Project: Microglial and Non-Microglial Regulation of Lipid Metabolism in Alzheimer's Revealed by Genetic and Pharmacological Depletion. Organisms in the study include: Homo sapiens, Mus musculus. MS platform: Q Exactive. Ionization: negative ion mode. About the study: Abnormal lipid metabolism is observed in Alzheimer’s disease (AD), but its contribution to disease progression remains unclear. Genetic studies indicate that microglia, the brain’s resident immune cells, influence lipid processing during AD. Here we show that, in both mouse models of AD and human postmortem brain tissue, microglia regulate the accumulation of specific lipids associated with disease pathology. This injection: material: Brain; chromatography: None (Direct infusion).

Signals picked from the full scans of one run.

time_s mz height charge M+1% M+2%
141 776.938 5.3e4 - - -
142 806.500 5.4e4 - - -
143 768.456 4.8e4 - - -
143 685.588 4.6e4 - - -
144 621.286 4.6e4 - - -
146 858.654 5.5e4 - - -
146 876.426 5.4e4 - - -
146 872.633 4.6e4 - - -
146 582.434 4.6e4 - - -
147 539.262 4.5e4 - - -
147 754.548 3.8e4 - - -
148 583.428 4.7e4 - - -
149 767.934 4.4e4 - - -
149 579.445 5.0e4 - - -
149 866.500 4.6e4 - - -
150 856.497 4.5e4 - - -
150 880.610 4.3e4 - - -
151 820.602 5.6e4 - - -
152 944.507 5.0e4 - - -
153 747.432 5.6e4 - - -
154 628.380 5.2e4 - - -
154 904.513 5.0e4 - - -
154 753.559 5.0e4 - - -
154 919.596 4.8e4 - - -
154 772.582 3.9e4 - - -
158 552.955 5.3e4 - - -
159 530.970 4.4e4 - - -
160 834.576 4.7e4 - - -
160 545.318 5.3e4 - - -
161 776.477 5.6e4 - - -
161 581.292 5.3e4 - - -
162 583.428 5.1e4 - - -
162 524.296 5.2e4 - - -
163 746.556 5.3e4 - - -
163 856.496 5.2e4 - - -
163 606.886 4.6e4 - - -
164 818.933 4.8e4 - - -
165 911.463 5.1e4 - - -
165 560.400 4.5e4 - - -
165 834.574 4.8e4 - - -
166 800.561 4.8e4 - - -
166 506.322 3.9e4 - - -
169 608.949 5.0e4 - - -
169 833.516 4.1e4 - - -
169 632.445 5.1e4 - - -
169 641.525 4.9e4 - - -
170 780.408 5.6e4 - - -
170 845.543 4.5e4 - - -
171 805.471 5.6e4 - - -
171 660.445 5.1e4 - - -
172 818.485 5.0e4 - - -
172 572.478 5.6e4 - - -
173 595.410 5.4e4 - - -
173 783.529 5.1e4 - - -
173 879.497 4.8e4 - - -
173 702.540 5.5e4 - - -
174 730.562 5.3e4 - - -
174 772.581 5.4e4 - - -
175 781.556 5.6e4 - - -
176 898.485 5.1e4 - - -
177 910.549 4.9e4 - - -
177 785.486 5.2e4 - - -
179 534.952 5.3e4 - - -
180 786.944 5.6e4 - - -
180 560.400 5.3e4 - - -
180 845.606 4.8e4 - - -
181 655.504 5.5e4 - - -
181 776.477 5.6e4 - - -
182 836.923 5.5e4 - - -
182 668.960 5.2e4 - - -
182 595.410 4.8e4 - - -
183 884.445 5.1e4 - - -
186 621.286 5.5e4 - - -
187 783.529 5.6e4 - - -
187 604.513 4.9e4 - - -
188 681.500 5.1e4 - - -
190 851.493 5.5e4 - - -
190 851.609 5.2e4 - - -
193 786.944 5.4e4 - - -
194 560.400 5.3e4 - - -
195 738.942 5.6e4 - - -
195 818.578 5.5e4 - - -
195 667.941 5.4e4 - - -
195 681.500 5.4e4 - - -
195 921.845 4.7e4 - - -
195 780.408 5.4e4 - - -
195 858.655 5.3e4 - - -
195 855.520 5.2e4 - - -
195 833.502 4.8e4 - - -
195 830.624 4.7e4 - - -
196 730.562 5.6e4 - - -
196 621.286 5.1e4 - - -
196 845.606 4.6e4 - - -
197 751.425 5.0e4 - - -
197 886.441 4.7e4 - - -
197 877.623 5.6e4 - - -
197 626.525 5.1e4 - - -
197 759.469 5.0e4 - - -
198 655.948 5.3e4 - - -
199 776.476 5.1e4 - - -
